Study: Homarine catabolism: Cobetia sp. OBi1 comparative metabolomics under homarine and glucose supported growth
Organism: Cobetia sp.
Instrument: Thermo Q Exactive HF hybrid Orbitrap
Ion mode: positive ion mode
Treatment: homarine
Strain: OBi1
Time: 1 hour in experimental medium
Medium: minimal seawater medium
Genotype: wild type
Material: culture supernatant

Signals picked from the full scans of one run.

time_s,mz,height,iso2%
104,296.223,1.9e5,-
104,290.197,1.7e5,-
104,180.160,1.6e5,-
104,211.097,1.6e5,-
104,211.133,1.5e5,-
104,248.165,1.5e5,-
104,240.196,1.5e5,-
104,158.154,1.4e5,-
104,274.144,1.2e5,-
104,238.123,1.1e5,-
104,229.144,9.9e4,-
104,256.155,9.7e4,-
104,312.181,8.0e4,-
104,227.147,6.2e4,-
104,298.223,5.8e4,-
104,258.134,5.7e4,-
104,223.133,5.4e4,-
104,228.123,5.1e4,-
105,210.186,2.1e5,-
105,268.133,1.8e5,-
105,250.144,1.7e5,-
105,262.144,1.5e5,-
105,222.149,1.4e5,-
105,281.196,1.4e5,-
105,268.155,1.2e5,-
105,318.191,1.1e5,-
105,246.149,1.0e5,-
105,235.097,1.0e5,-
105,267.142,1.0e5,-
105,203.107,9.8e4,-
105,314.139,9.7e4,-
105,169.123,9.4e4,-
105,289.201,9.1e4,-
105,191.128,8.6e4,-
105,210.059,8.2e4,-
105,151.112,7.7e4,-
105,299.128,7.5e4,-
105,232.134,7.4e4,-
105,262.165,6.8e4,-
105,193.086,6.8e4,-
105,169.086,6.7e4,-
105,97.065,6.6e4,-
105,237.132,6.5e4,-
105,279.159,6.4e4,-
105,227.165,6.2e4,-
105,271.079,5.8e4,-
105,207.138,5.8e4,-
105,240.160,5.5e4,-
105,346.223,5.4e4,-
105,215.107,5.3e4,-
105,111.081,5.0e4,-
105,346.175,5.0e4,-
105,325.221,4.8e4,-
105,284.150,4.4e4,-
105,290.139,1.2e5,-
105,236.165,1.2e5,-
105,223.116,1.1e5,-
105,123.117,1.0e5,-
105,286.165,8.5e4,-
105,189.091,8.3e4,-
105,212.074,7.7e4,-
105,201.091,6.1e4,-
105,252.196,5.5e4,-
105,258.149,4.8e4,-
105,73.066,4.5e4,-
106,202.123,8.7e4,-
106,124.112,5.9e4,-
106,240.144,5.0e4,-
107,208.170,1.6e5,-
107,298.144,1.2e5,-
107,178.123,7.4e4,-
107,175.112,6.5e4,-
107,275.142,6.2e4,-
107,345.169,5.3e4,-
107,148.112,5.0e4,-
108,226.181,1.7e5,-
108,183.102,1.5e5,-
108,236.129,1.4e5,-
108,266.175,1.1e5,-
108,155.107,7.7e4,-
108,476.307,6.9e4,-
108,101.108,5.5e4,-
108,127.073,5.0e4,-
108,216.139,4.3e4,-
108,388.212,4.0e4,-
109,170.154,1.3e5,-
109,209.060,1.1e5,-
109,234.149,9.9e4,-
109,197.118,9.1e4,-
109,150.092,8.5e4,-
109,172.112,7.8e4,-
109,233.158,6.9e4,-
109,230.118,6.2e4,-
109,179.064,4.9e4,-
110,254.118,1.9e5,-
110,172.133,1.6e5,-
110,250.054,1.2e5,-
110,248.128,1.1e5,-
110,204.102,1.0e5,-
110,227.070,9.4e4,-
110,158.097,8.8e4,-
110,150.128,7.4e4,-
110,215.128,7.3e4,-
110,133.101,6.8e4,-
110,179.107,6.6e4,-
110,259.079,6.1e4,-
110,136.076,6.1e4,-
110,232.155,5.9e4,-
111,209.100,1.9e5,-
111,176.107,1.7e5,-
111,109.102,1.2e5,-
111,272.128,1.0e5,-
111,117.091,7.4e4,-
111,311.206,6.6e4,-
111,264.102,6.1e4,-
111,228.139,5.7e4,-
111,269.138,5.3e4,-
111,141.091,4.6e4,-
112,432.281,1.9e5,-
112,282.207,1.3e5,-
112,190.123,1.3e5,-
112,260.186,1.3e5,-
112,210.092,1.2e5,-
112,267.180,1.2e5,-
112,210.149,1.1e5,-
112,195.084,1.1e5,-
112,238.202,1.1e5,-
112,292.155,1.1e5,-
112,116.071,9.9e4,-
112,290.269,9.1e4,-
112,218.118,8.8e4,-
112,218.175,8.6e4,-
112,229.068,7.9e4,-
112,238.181,7.7e4,-
112,224.165,7.2e4,-
112,145.134,6.8e4,-
112,161.096,6.8e4,-
112,231.102,6.7e4,-
112,256.191,6.7e4,-
112,159.150,6.4e4,-
112,205.142,6.2e4,-
112,118.123,6.0e4,-
112,213.149,4.7e4,-
112,216.114,4.5e4,-
113,125.083,1.7e5,-
113,208.134,1.7e5,-
113,220.134,1.6e5,-
113,324.077,8.9e4,-
113,222.186,7.1e4,-
113,296.150,6.6e4,-
113,250.087,6.6e4,-
113,258.207,6.4e4,-
113,255.122,5.9e4,-
113,246.113,5.7e4,-
113,265.155,4.8e4,-
113,298.165,4.4e4,-
114,263.038,8.6e4,-
114,196.134,7.4e4,-
114,253.126,7.3e4,-
114,133.084,7.0e4,-
114,240.104,6.6e4,-
114,231.142,6.6e4,-
114,175.076,6.2e4,-
114,265.165,6.0e4,-
114,202.217,5.5e4,-
114,221.081,4.7e4,-
114,356.207,3.9e4,-
115,157.134,1.9e5,-
115,134.091,1.5e5,-
115,237.197,1.2e5,-
115,347.243,1.1e5,-
115,216.102,8.3e4,-
115,327.201,8.0e4,-
115,261.058,7.7e4,-
115,253.165,6.9e4,-
115,301.178,4.8e4,-
115,126.067,4.5e4,-
115,309.181,3.6e4,-
116,168.139,2.1e5,-
116,206.118,1.7e5,-
116,299.162,5.7e4,-
116,340.268,4.7e4,-
116,217.061,4.6e4,-
116,104.037,4.0e4,-
117,441.003,1.7e5,-
117,121.029,8.8e4,-
117,144.081,8.5e4,-
117,657.120,6.6e4,-
117,236.107,6.3e4,-
117,89.080,5.2e4,-
117,228.123,4.6e4,-
118,162.092,2.0e5,-
118,213.037,1.7e5,-
118,209.139,1.7e5,-
118,179.128,1.5e5,-
118,152.107,1.4e5,-
118,143.107,1.0e5,-
118,126.092,9.7e4,-
118,360.146,9.2e4,-
118,243.100,8.1e4,-
118,95.050,6.1e4,-
118,289.212,6.0e4,-
118,275.233,5.4e4,-
118,239.999,5.3e4,-
118,194.998,5.3e4,-
118,271.097,1.7e5,-
118,253.086,1.5e5,-
118,316.155,1.4e5,-
118,192.102,1.3e5,-
118,710.154,1.3e5,-
118,222.113,1.2e5,-
118,346.071,9.1e4,-
118,298.157,8.7e4,-
118,130.065,7.1e4,-
118,480.074,7.1e4,-
118,304.133,6.8e4,-
118,523.087,6.8e4,-
118,196.155,6.7e4,-
118,222.092,6.6e4,-
118,185.137,6.4e4,-
118,475.080,6.3e4,-
118,185.118,6.0e4,-
118,438.137,5.4e4,-
118,306.134,5.3e4,-
118,112.087,4.9e4,-
118,289.122,4.8e4,-
118,161.060,4.7e4,-
118,244.986,4.6e4,-
118,149.096,4.5e4,-
119,226.086,1.7e5,-
119,167.107,1.3e5,-
119,151.092,1.1e5,-
119,291.137,8.5e4,-
119,241.155,8.5e4,-
119,436.048,7.7e4,-
119,154.123,7.7e4,-
119,165.091,7.2e4,-
119,137.096,7.1e4,-
119,190.087,7.0e4,-
119,262.217,6.8e4,-
119,252.102,6.3e4,-
119,254.082,6.0e4,-
119,312.230,4.3e4,-
119,195.065,4.0e4,-
119,136.112,3.9e4,-
120,506.090,1.1e5,-
120,442.005,4.1e4,-
121,148.076,1.1e5,-
121,284.207,1.0e5,-
121,157.076,8.3e4,-
121,248.201,6.2e4,-
121,236.038,5.6e4,-
121,177.103,5.4e4,-
121,262.165,4.8e4,-
121,275.117,4.6e4,-
121,107.061,4.6e4,-
121,64.017,4.5e4,-
121,288.290,4.2e4,-
122,522.085,2.0e5,-
122,246.170,1.5e5,-
122,166.123,1.4e5,-
122,125.108,1.2e5,-
122,218.139,1.0e5,-
122,260.059,1.0e5,-
122,248.186,7.2e4,-
122,270.113,6.9e4,-
122,405.156,4.9e4,-
122,264.196,4.6e4,-
122,711.153,4.6e4,-
122,158.165,4.2e4,-
123,186.149,2.0e5,-
123,201.113,7.9e4,-
123,287.074,6.6e4,-
123,203.071,6.1e4,-
123,171.102,5.8e4,-
123,211.144,5.6e4,-
123,282.113,5.2e4,-
123,221.081,5.0e4,-
123,194.081,5.0e4,-
123,215.176,4.9e4,-
123,170.081,3.9e4,-
124,318.116,7.7e4,-
124,280.097,6.9e4,-
124,292.015,5.4e4,-
124,329.280,4.6e4,-
124,73.040,4.5e4,-
124,415.140,4.3e4,-
124,183.056,4.3e4,-
124,216.114,4.2e4,-
124,279.160,3.7e4,-
124,271.043,3.4e4,-
124,300.181,3.1e4,-
125,140.107,1.4e5,-
125,164.107,7.4e4,-
125,284.150,6.5e4,-
125,331.111,6.1e4,-
125,336.327,5.5e4,-
125,206.045,5.2e4,-
125,255.048,5.2e4,-
126,230.175,1.6e5,-
126,174.092,1.6e5,-
126,343.296,1.2e5,-
126,695.136,1.0e5,-
126,339.182,7.5e4,-
126,308.186,3.3e4,-
127,344.207,1.4e5,-
127,275.118,7.5e4,-
127,221.059,7.4e4,-
127,299.149,6.9e4,-
127,303.113,6.8e4,-
127,182.139,6.3e4,-
127,449.338,5.6e4,-
127,295.166,4.6e4,-
127,115.089,4.0e4,-
127,179.118,3.6e4,-
127,272.128,3.2e4,-
128,133.086,1.2e5,-
128,177.113,9.1e4,-
128,122.072,4.0e4,-
128,155.118,1.4e5,-
128,186.055,8.9e4,-
128,152.144,7.8e4,-
128,340.259,7.4e4,-
128,153.102,5.1e4,-
128,67.042,4.2e4,-
128,396.395,4.1e4,-
129,261.218,2.0e5,-
129,172.040,1.8e5,-
129,145.076,9.5e4,-
129,109.077,8.7e4,-
129,520.356,7.7e4,-
129,143.118,7.4e4,-
129,215.071,6.8e4,-
129,167.155,4.3e4,-
129,332.056,3.6e4,-
130,252.160,1.1e5,-
130,402.234,6.7e4,-
130,401.124,6.1e4,-
130,353.937,5.8e4,-
130,256.264,4.1e4,-
130,129.066,3.9e4,-
131,316.155,1.9e5,-
131,181.026,1.6e5,-
131,280.064,9.1e4,-
131,224.071,8.0e4,-
131,97.065,6.3e4,-
131,165.103,6.0e4,-
131,158.081,5.2e4,-
132,299.164,1.9e5,-
132,349.122,1.7e5,-
132,225.091,1.7e5,-
132,131.061,1.7e5,-
132,290.197,1.5e5,-
132,133.076,1.3e5,-
132,189.055,9.4e4,-
132,242.118,9.1e4,-
132,312.159,7.2e4,-
132,129.103,5.5e4,-
132,141.091,4.2e4,-
133,168.102,2.0e5,-
133,187.097,2.0e5,-
133,208.097,1.9e5,-
133,95.086,1.8e5,-
133,172.097,1.8e5,-
133,210.113,1.8e5,-
133,242.045,1.8e5,-
133,123.081,1.7e5,-
133,242.139,1.7e5,-
133,91.055,1.7e5,-
133,178.087,1.6e5,-
133,226.144,1.6e5,-
133,224.129,1.5e5,-
133,128.107,1.5e5,-
133,220.097,1.5e5,-
133,180.066,1.4e5,-
133,223.087,1.4e5,-
133,232.202,1.4e5,-
133,230.139,1.2e5,-
133,244.155,1.2e5,-
133,182.118,1.2e5,-
133,228.160,1.2e5,-
133,234.113,1.2e5,-
133,240.123,1.2e5,-
133,195.113,1.2e5,-
133,213.066,1.2e5,-
133,225.066,1.1e5,-
133,242.175,1.1e5,-
133,264.123,1.1e5,-
133,184.097,1.1e5,-
133,238.144,1.1e5,-
133,137.071,1.0e5,-
133,169.102,1.0e5,-
133,252.123,1.0e5,-
133,139.087,9.7e4,-
133,227.128,9.5e4,-
133,105.070,9.4e4,-
133,122.060,9.3e4,-
133,206.082,9.2e4,-
133,250.108,9.1e4,-
133,245.150,9.1e4,-
